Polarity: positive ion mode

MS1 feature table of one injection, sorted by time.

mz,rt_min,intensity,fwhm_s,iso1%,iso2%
948.544,14.63,3.3e1,6,-,-
989.524,14.63,2.5e1,5,-,-
1503.742,14.63,2.4e1,5,71,-
245.883,14.63,2.3e1,6,-,-
452.403,14.63,2.0e1,5,-,-
608.620,14.63,1.8e1,7,-,-
552.565,14.63,1.8e1,6,-,-
1021.469,14.64,8.9e1,14,-,-
540.199,14.65,8.5e1,14,-,-
641.124,14.65,3.0e1,9,-,-
1023.476,14.65,5.3e1,11,62,-
528.335,14.65,3.7e1,4,-,-
721.398,14.65,3.2e1,3,-,-
659.297,14.66,6.9e1,4,-,-
633.424,14.66,4.3e1,6,-,-
367.631,14.66,3.5e1,3,-,-
101.072,14.66,3.5e1,12,-,-
579.202,14.66,2.1e1,4,-,-
722.386,14.66,1.8e1,3,-,-
947.542,14.67,5.0e1,9,-,-
691.452,14.67,4.3e1,5,-,-
588.251,14.67,3.8e1,4,-,-
112.517,14.67,2.8e1,7,-,-
497.321,14.68,4.9e1,4,48,-
625.334,14.68,4.8e1,8,-,-
243.893,14.68,4.1e1,6,-,-
1174.740,14.68,1.7e1,4,-,-
740.498,14.69,6.2e1,4,55,-
599.415,14.69,6.1e1,7,-,-
494.469,14.69,1.8e1,4,-,-
600.421,14.70,6.4e1,4,-,-
433.244,14.70,4.4e1,13,-,-
536.188,14.70,2.7e1,4,-,-
383.691,14.70,2.3e1,5,-,-
1248.655,14.70,1.9e1,6,-,-
809.550,14.70,1.7e1,4,-,-
312.270,14.71,6.0e1,5,-,-
140.996,14.71,3.6e1,4,-,-
484.279,14.71,3.1e1,4,-,-
384.194,14.71,3.1e1,8,-,-
